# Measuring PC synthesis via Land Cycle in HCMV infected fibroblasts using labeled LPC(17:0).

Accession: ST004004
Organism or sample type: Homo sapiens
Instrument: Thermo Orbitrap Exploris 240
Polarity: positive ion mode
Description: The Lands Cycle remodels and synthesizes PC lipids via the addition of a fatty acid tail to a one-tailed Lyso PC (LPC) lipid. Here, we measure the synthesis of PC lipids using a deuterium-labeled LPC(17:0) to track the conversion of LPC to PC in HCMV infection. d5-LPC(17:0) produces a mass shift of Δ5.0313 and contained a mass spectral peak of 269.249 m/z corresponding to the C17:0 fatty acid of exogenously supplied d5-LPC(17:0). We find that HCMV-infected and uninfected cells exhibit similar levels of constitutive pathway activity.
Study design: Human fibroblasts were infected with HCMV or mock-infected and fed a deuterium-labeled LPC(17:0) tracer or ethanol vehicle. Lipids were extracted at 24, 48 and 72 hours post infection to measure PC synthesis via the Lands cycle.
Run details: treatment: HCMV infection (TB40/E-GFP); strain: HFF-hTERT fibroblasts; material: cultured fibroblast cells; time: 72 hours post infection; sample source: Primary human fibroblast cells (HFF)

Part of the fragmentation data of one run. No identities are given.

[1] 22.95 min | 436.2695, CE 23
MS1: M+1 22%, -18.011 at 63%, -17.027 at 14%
104.018|510,155.933|487,164.921|473,200.254|448,228.960|999,228.973|665,256.172|457,386.048|418

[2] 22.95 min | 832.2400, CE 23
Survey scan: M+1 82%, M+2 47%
109.982|89,178.020|72,181.781|68,206.217|77,221.085|130,228.964|289,281.052|196,299.062|262
355.070|999,357.823|75,359.029|116,415.037|206,484.565|77,503.106|73,564.123|71,568.988|73
570.897|71,697.451|82

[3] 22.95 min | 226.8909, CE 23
142.850|429,155.147|394,203.201|501,226.891|999

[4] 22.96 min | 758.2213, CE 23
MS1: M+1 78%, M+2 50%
88.978|56,149.045|114,150.086|50,167.056|62,204.121|49,221.084|152,225.043|64,228.961|52
239.095|154,281.051|282,295.104|58,299.061|999,341.020|89,355.070|351,359.028|357,415.036|420
429.088|550,503.108|577

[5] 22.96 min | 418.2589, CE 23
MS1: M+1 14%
88.978|424,112.995|410,192.006|424,228.965|999,298.307|396,378.159|508,403.031|443,413.408|414

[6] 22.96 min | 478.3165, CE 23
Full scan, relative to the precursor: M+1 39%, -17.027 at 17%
164.894|543,173.820|481,228.962|999,325.240|438,434.533|478

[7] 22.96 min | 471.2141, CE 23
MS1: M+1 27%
103.086|197,126.107|202,132.037|181,168.829|192,172.102|182,175.076|178,199.246|195,202.089|367
228.958|282,228.971|283,471.214|999

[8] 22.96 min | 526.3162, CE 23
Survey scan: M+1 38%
55.911|875,68.773|999,82.027|840,84.745|894,210.404|887,290.593|975,439.668|892

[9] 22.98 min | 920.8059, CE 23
262.202|927,339.733|918,355.857|907,364.975|917,432.057|988,449.761|945,537.102|999,733.800|848

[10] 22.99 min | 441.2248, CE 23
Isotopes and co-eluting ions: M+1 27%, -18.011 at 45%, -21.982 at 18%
60.048|32,87.989|22,136.157|25,428.026|26,441.224|999

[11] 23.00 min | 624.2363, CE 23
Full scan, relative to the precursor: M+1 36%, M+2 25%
66.045|819,88.978|999,377.859|988,399.745|837,479.128|815

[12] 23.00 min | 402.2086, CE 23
72.106|973,85.933|871,254.037|930,389.172|911,398.176|999

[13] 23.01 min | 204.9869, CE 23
49.053|151,60.905|131,132.103|138,202.066|296,204.987|999

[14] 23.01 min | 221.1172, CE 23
80.036|53,90.977|178,111.008|58,129.894|60,174.808|50,221.117|999

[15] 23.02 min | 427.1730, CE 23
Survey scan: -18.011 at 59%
70.946|140,73.897|134,76.872|133,79.038|139,98.996|138,141.145|145,145.878|151,190.868|152
202.089|313,228.959|246,228.972|180,308.385|150,427.173|999

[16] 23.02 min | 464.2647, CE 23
121.099|463,132.149|491,148.893|420,155.203|547,199.878|500,228.965|999,276.342|462,342.872|452
361.056|607,452.749|454,455.215|560

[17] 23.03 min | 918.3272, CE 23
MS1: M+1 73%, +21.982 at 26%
203.098|811,228.972|922,288.355|656,782.730|663,901.326|999

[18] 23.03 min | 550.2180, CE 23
88.093|469,121.963|467,144.831|441,228.964|999

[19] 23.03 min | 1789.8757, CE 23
155.910|850,157.960|778,197.157|999,328.405|860,447.524|892,597.466|848,736.592|935,1636.511|945

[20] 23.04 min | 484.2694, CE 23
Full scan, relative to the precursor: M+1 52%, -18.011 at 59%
126.951|236,151.866|216,172.976|195,183.111|235,228.965|742,321.665|198,359.062|190,484.274|999

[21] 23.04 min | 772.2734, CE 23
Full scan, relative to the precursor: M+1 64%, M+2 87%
82.992|782,159.803|902,192.992|734,212.215|915,303.745|999,585.266|898,630.551|845

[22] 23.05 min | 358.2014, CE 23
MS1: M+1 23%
74.053|828,88.979|801,228.970|914,261.288|719,358.199|999

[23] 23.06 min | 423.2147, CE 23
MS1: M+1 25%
88.978|83,109.077|49,198.855|58,202.066|119,228.961|96,265.328|57,337.868|55,372.107|58
423.214|999

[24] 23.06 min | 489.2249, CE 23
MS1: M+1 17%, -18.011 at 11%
96.113|36,109.065|43,131.830|41,140.982|43,158.187|39,202.031|37,228.960|57,228.972|52
477.941|38,489.225|999

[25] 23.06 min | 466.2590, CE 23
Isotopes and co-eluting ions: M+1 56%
51.839|447,62.143|518,70.734|551,77.307|491,99.408|451,108.434|614,109.205|488,202.089|999
228.965|793,323.439|499,412.574|606

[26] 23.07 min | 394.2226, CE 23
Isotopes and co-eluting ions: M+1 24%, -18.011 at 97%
86.105|485,109.845|561,159.056|523,170.854|531,171.815|502,214.801|507,228.968|999,265.976|595
298.906|563

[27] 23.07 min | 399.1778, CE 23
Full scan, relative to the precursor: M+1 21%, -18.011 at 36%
110.071|19,146.996|18,166.123|17,204.191|17,219.050|15,228.961|17,231.900|20,308.096|15
399.177|999

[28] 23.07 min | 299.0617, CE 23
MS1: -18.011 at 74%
81.928|475,122.029|464,202.089|999,237.805|497,250.156|470,284.200|551

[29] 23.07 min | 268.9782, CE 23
51.175|147,60.196|138,70.381|134,95.220|142,106.765|167,124.852|164,134.543|153,193.681|143
202.089|283,228.965|999

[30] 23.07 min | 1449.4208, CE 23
327.270|788,350.745|649,383.754|681,899.606|770,980.694|693,1154.350|839,1156.837|700,1228.830|792
1394.194|766,1437.177|999

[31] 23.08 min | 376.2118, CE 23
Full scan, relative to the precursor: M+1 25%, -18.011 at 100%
66.074|999,201.969|895,228.960|928,335.734|969

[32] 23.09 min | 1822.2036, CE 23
179.292|854,214.429|745,244.223|745,359.791|975,365.792|854,649.037|751,819.427|999,819.838|875
830.396|902,926.128|743,1201.938|961,1482.530|876

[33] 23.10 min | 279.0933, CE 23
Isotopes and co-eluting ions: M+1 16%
58.462|50,69.431|55,76.507|52,77.280|55,228.962|55,279.093|999

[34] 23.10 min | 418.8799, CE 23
58.965|162,62.091|146,202.078|999,203.082|165,214.948|173,228.966|197

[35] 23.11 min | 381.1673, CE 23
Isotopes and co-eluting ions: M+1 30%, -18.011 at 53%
202.077|284,228.962|65,249.957|41,381.167|999

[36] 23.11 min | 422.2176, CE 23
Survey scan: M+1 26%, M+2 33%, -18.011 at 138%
89.034|234,101.963|206,124.094|200,190.979|197,202.078|999,394.762|225

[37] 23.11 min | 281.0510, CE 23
75.007|168,179.886|155,202.078|999,203.084|163,281.051|511

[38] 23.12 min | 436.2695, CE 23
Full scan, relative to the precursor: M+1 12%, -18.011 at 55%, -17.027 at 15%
57.940|161,62.987|143,69.018|207,134.063|145,202.078|999,228.964|582,302.000|172,334.062|162
365.021|160,421.796|144

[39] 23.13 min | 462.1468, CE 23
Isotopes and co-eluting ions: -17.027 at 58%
53.911|184,123.118|193,175.918|188,193.809|178,202.078|999,228.969|348,430.674|194

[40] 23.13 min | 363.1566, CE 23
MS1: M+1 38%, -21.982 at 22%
202.078|307,227.779|100,228.970|146,230.290|91,233.054|129,320.924|101,363.157|999

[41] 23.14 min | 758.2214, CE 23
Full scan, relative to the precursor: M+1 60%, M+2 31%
149.045|90,167.056|110,202.078|267,221.085|136,225.043|152,228.969|89,239.095|229,281.050|365
295.104|68,299.062|999,341.019|160,355.070|410,359.028|300,369.122|71,415.036|401,429.089|690
503.107|514,758.225|94

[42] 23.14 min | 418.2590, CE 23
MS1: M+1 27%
164.139|189,194.239|167,202.078|999,203.083|199,228.972|232

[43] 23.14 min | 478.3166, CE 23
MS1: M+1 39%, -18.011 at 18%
72.070|124,92.932|131,113.865|116,199.898|135,202.078|776,228.969|999,246.736|122,258.811|141
304.671|121,328.683|132,421.886|144

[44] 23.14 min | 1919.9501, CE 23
576.041|904,817.669|946,1095.927|914,1285.342|999

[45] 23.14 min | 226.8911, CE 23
67.002|238,111.031|207,117.103|200,202.078|999,226.891|475

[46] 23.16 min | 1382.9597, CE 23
206.197|752,228.965|999,396.064|796,501.445|814,631.226|692,966.656|768,1017.821|783

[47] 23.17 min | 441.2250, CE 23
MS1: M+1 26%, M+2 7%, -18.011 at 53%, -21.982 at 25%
130.089|32,186.088|27,228.962|42,441.224|999

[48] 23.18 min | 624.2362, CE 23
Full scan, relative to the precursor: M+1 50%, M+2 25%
116.021|449,202.066|999,228.958|924,228.971|854,351.307|463,486.105|489

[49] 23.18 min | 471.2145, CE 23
116.997|184,172.974|175,202.066|385,228.965|820,283.047|184,452.675|207,466.125|214,471.215|999

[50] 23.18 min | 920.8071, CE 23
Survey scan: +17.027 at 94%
139.958|804,173.833|776,181.779|860,313.278|794,340.909|849,362.414|768,371.994|730,385.241|821
538.155|999

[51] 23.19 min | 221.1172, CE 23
90.977|278,111.870|72,138.929|65,221.117|999

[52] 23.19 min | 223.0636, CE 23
72.926|331,73.925|308,113.112|277,202.089|581,205.117|303,223.064|999

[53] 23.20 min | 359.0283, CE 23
50.923|979,52.586|971,69.487|999,93.597|919,126.239|886,129.855|988,157.707|902,163.460|907
166.621|988,346.714|935

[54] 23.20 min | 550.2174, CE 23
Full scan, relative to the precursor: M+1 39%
119.880|460,149.851|578,186.886|593,202.089|999

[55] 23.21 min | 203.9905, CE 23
178.933|180,203.990|999

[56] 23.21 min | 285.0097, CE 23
181.972|273,200.060|278,201.129|253,202.066|495,228.967|999,243.061|364

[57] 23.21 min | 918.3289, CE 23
107.967|564,115.901|567,202.089|999,228.970|703,298.273|586,624.569|629,880.448|675,884.130|548

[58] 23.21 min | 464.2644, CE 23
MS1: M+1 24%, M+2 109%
51.739|722,57.772|857,87.370|773,87.821|821,99.453|858,111.150|826,139.950|933,204.298|790
287.562|999,420.644|804

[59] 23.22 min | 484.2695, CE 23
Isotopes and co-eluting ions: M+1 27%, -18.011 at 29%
97.114|237,113.935|310,127.916|249,202.066|444,287.111|274,298.033|271,484.275|999

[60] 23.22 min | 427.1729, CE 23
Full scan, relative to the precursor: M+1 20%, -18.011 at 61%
56.917|195,58.908|163,67.060|155,162.950|160,202.089|278,427.173|999

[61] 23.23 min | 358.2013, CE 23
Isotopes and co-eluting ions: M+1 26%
85.052|717,93.954|740,140.978|701,171.963|709,201.000|633,228.968|999,268.723|676,279.957|690
301.031|768

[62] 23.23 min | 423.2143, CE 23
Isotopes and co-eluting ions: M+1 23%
58.050|66,61.892|56,82.881|61,114.048|55,228.962|117,399.211|61,423.214|999

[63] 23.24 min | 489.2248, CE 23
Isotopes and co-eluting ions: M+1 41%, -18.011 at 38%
92.922|43,174.892|46,228.969|62,489.225|999

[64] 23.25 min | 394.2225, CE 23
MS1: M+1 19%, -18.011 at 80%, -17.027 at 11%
74.020|519,102.056|594,165.043|459,181.980|535,202.066|999,223.861|489,228.968|899,290.044|532
346.389|558,390.297|597

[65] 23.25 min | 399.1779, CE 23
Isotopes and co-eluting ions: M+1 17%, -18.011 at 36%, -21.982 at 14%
50.785|18,52.665|18,63.246|18,66.349|20,66.525|18,211.490|19,228.964|44,251.383|20
399.177|999

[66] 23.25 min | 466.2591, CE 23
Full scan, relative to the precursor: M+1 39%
63.940|594,99.957|709,138.859|645,146.161|645,153.202|573,202.066|963,228.964|999,427.942|720

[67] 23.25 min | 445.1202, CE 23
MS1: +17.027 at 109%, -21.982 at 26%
111.935|905,120.897|999,250.150|895

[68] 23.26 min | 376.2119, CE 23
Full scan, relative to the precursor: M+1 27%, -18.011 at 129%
51.012|506,55.968|600,81.872|505,105.932|588,228.969|999,376.209|596

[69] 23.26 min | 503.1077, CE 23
169.061|367,202.089|769,228.968|454,281.052|574,299.061|912,344.976|429,415.039|999,441.269|452

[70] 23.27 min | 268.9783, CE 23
79.322|835,120.702|937,134.606|719,197.555|999

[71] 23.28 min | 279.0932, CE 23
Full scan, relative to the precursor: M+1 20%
61.937|55,155.019|66,202.089|97,279.093|999

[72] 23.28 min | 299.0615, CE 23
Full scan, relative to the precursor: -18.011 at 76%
58.037|357,88.887|283,114.048|324,137.853|293,202.066|563,225.128|555,228.964|999,299.062|377

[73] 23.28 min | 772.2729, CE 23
180.186|564,193.803|560,202.066|999,228.967|654,400.233|638,518.682|785,724.489|634

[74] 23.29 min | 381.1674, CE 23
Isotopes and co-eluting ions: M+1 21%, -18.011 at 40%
54.907|51,133.857|43,228.969|55,288.942|44,355.881|44,381.167|999
